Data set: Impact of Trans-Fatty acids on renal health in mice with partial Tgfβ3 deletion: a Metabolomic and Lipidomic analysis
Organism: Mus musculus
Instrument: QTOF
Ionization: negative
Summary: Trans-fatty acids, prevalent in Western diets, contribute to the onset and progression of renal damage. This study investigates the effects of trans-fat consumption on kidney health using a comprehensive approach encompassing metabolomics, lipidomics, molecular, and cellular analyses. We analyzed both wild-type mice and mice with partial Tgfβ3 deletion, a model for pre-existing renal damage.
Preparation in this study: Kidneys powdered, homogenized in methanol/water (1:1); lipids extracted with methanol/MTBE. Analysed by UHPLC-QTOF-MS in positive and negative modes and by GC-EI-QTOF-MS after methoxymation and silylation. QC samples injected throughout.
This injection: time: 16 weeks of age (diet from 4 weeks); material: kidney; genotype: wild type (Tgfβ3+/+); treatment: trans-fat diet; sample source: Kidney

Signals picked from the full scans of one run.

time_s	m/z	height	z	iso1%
67	255.011	7.4e3	-	-
67	347.093	3.7e3	-	-
70	289.087	8.1e3	1	21
71	458.004	6.8e3	-	-
72	178.978	4.5e3	-	-
72	226.998	4.2e3	-	-
74	154.975	3.4e3	-	-
76	134.988	5.0e3	-	-
77	102.949	6.2e3	-	-
83	417.229	2.2e4	1	27
83	206.989	4.0e3	-	-
83	264.966	3.9e3	-	-
87	265.149	1.5e5	1	13
87	96.960	3.1e4	-	-
87	333.136	4.1e3	1	15
88	329.030	9.7e3	-	-
92	297.153	2.0e4	1	19
93	235.943	3.9e3	-	-
97	180.988	5.7e3	-	-
98	309.175	5.6e4	1	16
99	265.155	1.5e4	-	-
101	666.060	2.4e4	1	46
101	279.164	3.4e3	1	18
103	353.201	3.5e4	1	18
104	277.185	4.6e3	1	20
104	532.022	3.9e3	-	-
106	397.227	1.6e4	1	22
107	441.253	8.3e3	1	24
108	311.169	8.3e4	1	19
109	297.244	7.0e3	1	24
109	485.279	3.6e3	1	27
112	338.984	5.0e3	-	-
119	293.180	5.8e4	1	15
122	421.227	3.4e3	1	29
123	291.200	4.1e3	1	19
129	325.185	1.1e5	1	18
130	507.273	3.7e3	1	29
132	303.233	4.7e3	-	-
136	588.331	2.3e4	1	33
137	337.206	1.8e4	1	19
140	524.279	1.4e4	1	29
141	220.976	3.7e3	-	-
142	500.279	6.1e4	1	27
142	476.279	8.9e3	1	29
143	568.266	3.4e3	1	31
146	381.232	1.1e4	1	20
146	612.331	8.1e3	1	34
148	528.310	3.3e3	1	32
150	564.331	2.2e4	1	32
150	425.258	5.4e3	1	24
150	504.310	4.1e3	1	30
154	339.201	5.3e4	1	22
156	483.274	6.1e3	1	26
156	590.345	4.1e3	1	34
159	452.279	2.0e4	1	25
160	736.138	1.2e4	1	57
160	509.289	4.0e3	1	30
163	614.346	3.9e3	-	-
167	540.332	6.1e4	1	26
168	480.310	1.1e4	1	23
171	526.295	6.2e3	1	34
171	321.211	5.9e3	1	24
179	478.294	3.7e4	1	24
183	685.402	1.0e4	1	37
186	206.988	3.3e3	-	-
190	567.350	5.9e3	-	-
193	566.347	1.9e4	-	-
193	436.284	8.2e3	1	30
194	506.326	3.4e3	1	33
204	432.279	7.4e3	1	22
210	599.321	1.1e4	1	32
211	480.309	8.0e3	1	22
216	462.299	1.1e4	1	29
218	526.352	4.1e3	-	-
220	500.208	3.8e3	1	40
221	522.284	5.2e3	1	29
229	327.234	1.5e4	1	21
230	283.265	3.5e3	1	24
231	480.310	5.1e4	1	26
232	548.297	3.4e3	1	28
233	439.209	3.6e3	1	18
234	303.233	4.2e4	1	22
244	508.341	6.7e3	-	-
246	568.363	4.3e4	1	31
247	252.997	3.7e3	-	-
251	206.988	3.3e3	-	-
264	417.209	3.3e3	1	28
265	391.209	5.3e3	1	22
265	255.233	4.7e3	1	21
265	432.182	4.0e3	-	-
265	419.257	3.9e3	-	-
279	524.300	1.4e4	-	-
281	329.249	9.7e3	1	28
281	464.315	6.4e3	1	27
286	525.303	4.1e3	-	-
296	281.249	4.8e3	1	19
300	502.224	9.2e3	1	29
300	492.195	3.9e3	1	44
337	465.305	8.6e4	1	26
338	533.292	4.3e3	1	32
